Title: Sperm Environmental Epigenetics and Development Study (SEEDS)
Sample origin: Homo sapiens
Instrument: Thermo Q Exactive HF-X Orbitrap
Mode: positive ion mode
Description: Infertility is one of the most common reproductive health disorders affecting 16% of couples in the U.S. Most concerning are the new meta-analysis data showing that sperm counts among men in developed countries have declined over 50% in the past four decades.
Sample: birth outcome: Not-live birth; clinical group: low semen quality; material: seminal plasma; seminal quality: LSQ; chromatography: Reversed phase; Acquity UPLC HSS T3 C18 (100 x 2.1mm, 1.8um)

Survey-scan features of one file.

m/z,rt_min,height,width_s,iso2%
341.2109,10.15,2.8e6,6,-
377.2320,10.15,2.7e6,6,-
807.1602,10.15,1.2e6,7,-
646.3307,10.15,1.1e6,7,-
237.1096,10.15,1.1e6,6,-
646.5320,10.15,8.5e5,10,-
196.0029,10.17,2.1e7,98,-
446.2900,10.17,2.1e6,11,-
371.1827,10.20,1.4e7,12,-
134.9965,10.20,7.1e6,24,-
213.1097,10.20,9.7e5,8,-
163.9766,10.22,2.3e7,37,-
207.1355,10.22,4.5e6,8,-
120.9947,10.22,7.3e5,475,-
463.2803,10.28,2.8e6,6,-
860.4327,10.28,1.3e6,12,-
465.2959,10.30,1.0e7,5,-
375.2141,10.30,8.0e6,6,-
498.2850,10.30,4.9e6,15,-
415.2640,10.30,2.0e6,6,-
225.1097,10.30,1.9e6,6,-
406.2586,10.30,1.7e6,8,-
860.6331,10.30,1.2e6,8,-
861.0351,10.30,9.8e5,8,-
860.8338,10.30,9.7e5,9,-
410.7408,10.30,9.2e5,9,-
424.2691,10.33,7.6e6,5,-
864.4901,10.33,3.4e6,9,27
405.2246,10.35,1.4e7,7,-
392.2428,10.35,1.3e7,6,-
464.2642,10.35,1.0e7,6,-
395.2402,10.35,8.3e6,6,-
444.2744,10.35,2.5e6,4,-
179.1043,10.35,1.2e6,7,-
384.1837,10.35,8.7e5,16,-
365.2320,10.38,2.6e6,6,-
383.2428,10.38,1.8e6,6,-
450.2848,10.38,1.8e6,7,-
157.1224,10.38,6.5e5,13,-
723.4082,10.40,2.2e7,6,-
418.1435,10.40,8.4e6,6,-
387.1252,10.40,8.3e6,6,-
279.1742,10.40,8.3e6,6,-
395.1804,10.40,7.2e6,6,-
405.1358,10.40,6.9e6,6,-
213.1273,10.40,6.5e6,6,-
93.2979,10.40,6.1e6,6,-
407.1361,10.40,5.7e6,6,-
83.2999,10.40,5.7e6,4,-
231.1379,10.40,5.1e6,6,-
217.1223,10.40,3.7e6,6,-
93.2988,10.40,3.5e6,6,-
201.1274,10.40,3.4e6,6,-
386.1172,10.40,2.6e6,6,-
128.0621,10.40,2.5e6,4,-
129.0699,10.40,2.5e6,6,-
203.1063,10.40,2.3e6,6,-
435.1687,10.40,2.2e6,4,-
199.1117,10.40,2.1e6,6,-
143.0856,10.40,1.9e6,4,-
409.1317,10.40,1.8e6,6,-
105.0699,10.40,1.7e6,7,-
171.1168,10.40,1.6e6,4,-
421.1894,10.40,1.5e6,9,-
404.2794,10.40,1.5e6,10,-
157.1012,10.40,1.5e6,4,-
269.1898,10.40,1.4e6,6,-
115.0543,10.40,1.4e6,6,-
131.0856,10.40,1.4e6,6,-
807.4115,10.40,1.4e6,6,-
155.0855,10.40,1.4e6,4,-
117.0699,10.40,1.4e6,6,-
485.2933,10.40,1.3e6,12,-
169.1012,10.40,1.2e6,6,-
436.1541,10.40,1.2e6,6,-
133.0648,10.40,1.2e6,7,-
287.2003,10.40,1.1e6,6,-
187.1118,10.40,1.1e6,7,-
159.1169,10.40,9.6e5,6,-
145.1013,10.40,9.4e5,9,-
404.1279,10.40,9.2e5,6,-
185.1324,10.40,9.1e5,9,-
161.0961,10.40,7.0e5,6,-
394.2585,10.42,1.9e7,4,-
490.2984,10.42,8.5e5,15,-
163.9766,10.45,2.3e7,16,-
466.2798,10.45,8.8e6,6,-
134.9965,10.45,7.2e6,13,-
502.2859,10.45,7.3e5,7,-
436.2692,10.47,4.6e6,5,-
241.1408,10.47,2.4e6,8,-
193.1200,10.47,2.2e6,6,-
209.1147,10.47,1.4e6,8,-
415.2088,10.47,7.5e5,11,-
118.9791,10.50,1.8e7,75,-
136.9897,10.50,4.8e6,481,-
345.2422,10.50,4.3e6,5,-
381.2633,10.50,2.5e6,5,-
586.3015,10.52,2.4e6,6,-
416.2720,10.52,1.3e6,8,-
407.7684,10.52,7.5e5,13,-
588.3174,10.55,1.9e6,6,-
492.3322,10.55,8.2e5,12,-
443.2039,10.58,1.6e7,6,-
403.2113,10.58,8.6e6,6,-
236.0715,10.58,7.8e6,5,-
421.2219,10.58,7.5e6,6,-
417.2246,10.58,7.1e6,6,-
214.0896,10.58,6.0e6,5,-
408.2744,10.58,4.7e6,8,-
359.2215,10.58,4.3e6,6,-
385.2007,10.58,2.8e6,5,-
341.2109,10.58,2.7e6,9,-
377.2315,10.58,1.8e6,11,-
314.2324,10.58,1.4e6,5,-
516.2957,10.58,6.6e5,12,-
405.2246,10.60,1.5e7,6,-
246.2427,10.60,5.7e6,5,-
180.1019,10.60,2.5e6,6,-
349.1984,10.60,2.4e6,8,-
534.3066,10.60,2.0e6,10,-
421.1896,10.60,1.1e6,9,-
124.0394,10.60,9.6e5,8,-
866.5060,10.60,9.2e5,9,-
309.2058,10.60,8.8e5,5,-
273.1847,10.62,1.8e6,8,-
247.1692,10.62,1.2e6,9,-
411.2353,10.62,1.1e6,6,-
265.1797,10.62,6.8e5,9,-
391.1790,10.65,9.2e6,6,-
257.1534,10.65,6.1e6,5,-
353.2320,10.65,5.9e6,10,-
394.2586,10.65,5.8e6,6,-
347.1827,10.65,4.2e6,6,-
423.2052,10.65,4.0e6,6,-
271.2054,10.65,3.8e6,5,-
271.1690,10.65,3.8e6,6,-
289.2160,10.65,3.6e6,5,-
389.1409,10.65,3.5e6,5,-
281.1898,10.65,2.2e6,6,-
407.1516,10.65,2.1e6,6,-
93.8018,10.65,1.9e6,7,-
409.1517,10.65,1.9e6,7,-
307.1902,10.65,1.7e6,15,-
289.1796,10.65,1.6e6,14,-
395.1804,10.65,1.4e6,12,-
349.2371,10.65,1.3e6,9,-
201.1274,10.65,1.3e6,12,-
159.1169,10.65,1.2e6,7,-
489.2902,10.65,1.1e6,18,-
117.0699,10.65,9.9e5,6,-
388.1329,10.65,9.8e5,7,-
131.0856,10.65,9.8e5,10,-
357.2058,10.65,9.1e5,17,-
438.1698,10.65,9.1e5,7,-
105.0700,10.65,8.8e5,10,-
115.0543,10.65,7.0e5,6,-
560.3221,10.65,6.9e5,12,-
219.1379,10.65,6.7e5,9,-
490.3164,10.67,2.2e6,17,-
502.2857,10.67,1.4e6,4,-
163.9767,10.70,2.2e7,7,-
522.2830,10.70,2.9e6,4,-
466.2802,10.70,2.8e6,4,-
395.2403,10.70,1.2e6,4,-
337.2371,10.70,1.2e6,6,-
848.4955,10.70,8.9e5,9,-
419.2403,10.72,1.6e7,4,-
343.2266,10.72,5.6e6,4,-
361.2372,10.72,3.4e6,4,-
349.1984,10.72,2.9e6,6,-
406.2588,10.72,2.4e6,7,-
273.1847,10.72,2.3e6,7,-
225.1097,10.72,1.9e6,6,-
291.1953,10.72,1.2e6,13,-
194.0076,10.75,1.5e6,389,-
524.3008,10.75,6.6e5,14,-
397.1979,10.77,4.8e6,6,-
347.1826,10.77,3.9e6,6,-
445.2196,10.80,2.8e6,5,-
423.2375,10.80,1.6e6,9,-
367.2089,10.80,1.2e6,8,-
498.2851,10.83,1.9e7,6,-
299.2003,10.83,1.5e7,5,-
391.1790,10.83,5.2e6,5,-
407.2403,10.83,3.9e6,9,-
386.1992,10.83,2.3e6,5,-
443.2040,10.83,1.8e6,8,-
377.2302,10.83,1.6e6,6,-
221.1147,10.83,1.4e6,5,-
271.2054,10.83,1.3e6,5,-
800.4950,10.83,1.3e6,11,-
293.2110,10.83,1.1e6,9,-
275.2004,10.83,1.0e6,9,-
97.1012,10.83,8.8e5,37,-
319.2264,10.83,8.5e5,15,-
466.3164,10.85,2.3e6,16,-
411.7485,10.88,5.0e6,5,-
394.2588,10.88,3.0e6,6,-
446.2901,10.88,2.6e6,9,-
413.2509,10.88,8.6e5,6,-
237.1096,10.88,7.6e5,8,-
487.2552,10.90,1.1e6,17,-
500.3008,10.93,1.4e7,6,-
241.1409,10.93,3.4e6,8,-
209.1148,10.93,1.6e6,8,-
161.9814,10.93,1.5e6,473,-
187.1329,10.93,1.3e6,10,-
464.2883,10.93,8.2e5,14,-
163.9767,10.95,2.4e7,16,-
196.0029,10.95,2.3e7,67,-
134.9965,10.95,7.2e6,10,-
419.2403,10.95,5.7e6,6,-
349.1984,10.95,4.7e6,6,-
464.3008,10.95,3.3e6,8,-
361.2371,10.95,2.4e6,6,-
343.2266,10.95,1.8e6,6,-
168.0080,10.95,1.5e6,449,-
379.2479,10.95,1.3e6,5,-
397.2535,10.98,1.5e6,6,-
407.2667,11.01,2.4e6,14,-
398.2614,11.01,2.3e6,11,-
139.0547,11.01,2.0e6,415,-
421.2697,11.01,1.6e6,20,-
163.0754,11.01,1.1e6,14,-
134.9965,11.03,7.1e6,26,-
814.5111,11.03,2.0e6,11,-
335.2215,11.06,1.2e7,6,-
353.2321,11.06,8.0e6,5,-
421.2562,11.06,4.4e6,8,-
179.1044,11.06,2.9e6,5,-
139.1118,11.06,2.2e6,150,-
408.2749,11.06,1.7e6,12,-
480.2748,11.06,1.5e6,9,-
157.1224,11.06,1.4e6,8,-
390.2640,11.06,7.2e5,17,-
261.1096,11.11,1.0e7,6,-
197.1149,11.11,1.8e6,5,-
422.2780,11.11,1.5e6,11,-
349.1984,11.14,1.0e7,6,-
273.1848,11.14,7.0e6,6,-
291.1954,11.14,3.5e6,6,-
351.2165,11.14,3.4e6,6,-
434.2901,11.14,1.9e6,6,-
399.2696,11.14,1.1e6,22,-
347.1828,11.16,1.2e7,5,-
237.1461,11.16,5.1e6,6,-
289.1798,11.16,4.5e6,5,-
500.3010,11.16,1.5e6,11,-
412.2642,11.16,7.9e5,9,-
245.0784,11.19,3.7e6,9,-
303.1565,11.19,3.4e6,6,-
299.2004,11.19,2.1e6,11,-
223.0959,11.19,8.2e5,5,-
83.0216,11.22,9.9e5,122,-
359.2215,11.24,6.8e6,5,-
411.7487,11.24,2.6e6,6,-
341.2111,11.24,2.3e6,6,-
536.3224,11.24,7.0e5,9,-
349.1985,11.27,2.0e7,5,-
399.2142,11.27,1.5e7,6,-
309.2060,11.27,9.5e6,5,-
371.1828,11.27,6.7e6,8,-
291.1954,11.27,5.7e6,6,-
377.2301,11.27,2.8e6,6,-
301.2161,11.27,1.8e6,6,-
209.1533,11.27,1.3e6,6,-
319.2268,11.27,9.9e5,6,-
415.1792,11.27,9.2e5,8,-
337.2372,11.27,8.3e5,6,-
413.2731,11.27,7.0e5,9,-
422.7794,11.27,7.0e5,24,-
275.2005,11.29,2.4e7,5,-
293.2109,11.29,1.9e7,5,-
311.2215,11.29,1.8e7,5,-
249.1848,11.29,9.8e6,5,-
231.1743,11.29,7.3e6,5,-
213.1461,11.29,4.5e6,6,-
422.2900,11.29,3.4e6,6,-
159.1169,11.29,3.4e6,5,-
816.5270,11.29,6.8e5,14,-
165.0896,11.29,6.7e5,14,-
420.2743,11.32,3.6e6,6,-
446.2901,11.32,1.8e6,29,-
203.1794,11.32,1.1e6,7,-
209.1148,11.32,9.4e5,8,-
412.7566,11.32,7.8e5,21,-
221.1511,11.34,8.3e5,7,-
113.0598,11.34,7.9e5,9,-
245.0784,11.37,1.4e7,6,-
239.1617,11.37,7.6e6,7,-
163.0390,11.37,2.0e6,7,-
149.0099,11.37,1.8e6,9,-
181.0495,11.37,1.7e6,6,-
147.1169,11.37,1.1e6,12,-
217.1798,11.37,1.1e6,7,-
94.0414,11.37,8.5e5,10,-
247.1692,11.39,1.1e7,4,-
397.1896,11.39,1.1e7,4,-
213.1637,11.39,8.1e6,4,-
129.0700,11.39,8.0e6,4,-
131.0857,11.39,6.9e6,4,-
227.1794,11.39,5.6e6,4,-
255.1742,11.39,5.3e6,4,-
305.2109,11.39,5.2e6,4,-
323.2215,11.39,4.9e6,7,-
91.0543,11.39,3.8e6,10,-
245.1899,11.39,3.5e6,4,-
143.0856,11.39,3.4e6,7,-
117.0699,11.39,3.1e6,4,-
105.0700,11.39,2.9e6,4,-
145.1013,11.39,2.9e6,4,-
498.2850,11.39,2.9e6,6,-
157.1013,11.39,2.8e6,7,-
237.1848,11.39,2.6e6,7,-
175.1118,11.39,2.5e6,6,-
128.0621,11.39,2.2e6,6,-
133.1013,11.39,2.0e6,9,-
421.2561,11.39,1.8e6,6,-
119.0856,11.39,1.8e6,9,-
187.1482,11.39,1.7e6,6,-
191.1067,11.39,1.5e6,6,-
161.0962,11.39,1.4e6,7,-
353.2320,11.39,1.4e6,6,-
399.7710,11.39,9.9e5,15,-
109.0649,11.39,8.7e5,12,-
93.0700,11.39,8.2e5,15,-
107.0856,11.39,7.5e5,12,-
729.4772,11.39,6.4e5,18,-
389.2562,11.42,1.6e6,7,-
390.2642,11.42,8.9e5,9,-
436.3058,11.44,1.1e7,6,-
388.2155,11.44,8.1e5,12,-
403.2115,11.47,1.2e7,6,-
443.2041,11.47,6.5e6,6,-
385.2009,11.47,2.5e6,6,-
327.1566,11.47,1.7e6,8,-
522.3066,11.47,1.2e6,8,-
149.0084,11.47,7.1e5,20,-
118.9791,11.49,1.7e7,6,-
255.1565,11.49,7.7e6,6,-
223.1305,11.49,4.5e6,6,-
215.1642,11.49,3.0e6,6,-
183.1381,11.49,9.2e5,6,-
241.9539,11.49,7.6e5,208,-
137.1326,11.49,7.5e5,14,-
196.0029,11.52,2.2e7,8,-
134.1176,11.52,1.4e7,170,-
134.9965,11.52,6.6e6,14,-
420.2744,11.52,4.4e6,6,-
329.1721,11.52,4.1e6,5,-
456.2737,11.52,2.7e6,6,-
425.1934,11.52,2.5e6,5,-
728.4739,11.52,1.5e6,20,-
149.0158,11.52,7.1e5,70,-
307.1903,11.55,1.2e6,11,-
800.4951,11.55,7.5e5,6,-
401.2297,11.57,4.3e6,6,-
361.2371,11.57,2.5e6,6,-
180.1359,11.60,2.1e7,5,-
159.1573,11.60,5.2e6,5,-
393.2245,11.60,1.6e6,9,-
343.2265,11.60,1.3e6,6,-
481.2930,11.60,1.2e6,8,-
113.0597,11.60,7.0e5,8,-
257.1530,11.63,1.7e7,5,-
349.1982,11.63,2.7e6,6,-
405.2267,11.63,1.5e6,6,-
445.2197,11.63,8.9e5,8,-
303.1565,11.65,2.1e7,5,-
333.2057,11.65,1.1e7,8,-
351.2163,11.65,1.0e7,5,-
263.1640,11.65,9.4e6,5,-
315.1953,11.65,6.8e6,8,-
245.1535,11.65,4.8e6,5,-
297.1847,11.65,1.8e6,11,-
389.1633,11.65,1.7e6,8,-
395.1805,11.65,8.1e5,6,-
163.9767,11.68,2.3e7,20,-
196.0029,11.68,2.2e7,12,-
173.0289,11.68,1.5e7,9,-
168.9803,11.68,1.3e7,122,-
482.2903,11.68,1.1e6,6,-
463.8087,11.68,6.5e5,15,-
331.1885,11.70,1.5e6,8,-
398.2614,11.73,1.3e6,8,-
407.2667,11.73,1.1e6,9,-
127.0347,11.75,5.7e6,512,-
395.2404,11.75,1.8e6,8,-
353.1722,11.75,9.2e5,5,-
241.1410,11.78,6.4e5,11,-
299.2004,11.81,6.4e6,9,-
267.1566,11.81,3.0e6,6,-
235.1304,11.81,2.1e6,6,-
318.2144,11.81,1.3e6,9,-
480.2748,11.81,1.2e6,12,-
227.1642,11.81,9.1e5,6,-
195.1380,11.81,6.9e5,6,-
377.2297,11.83,6.5e6,6,-
301.2160,11.83,5.3e6,5,-
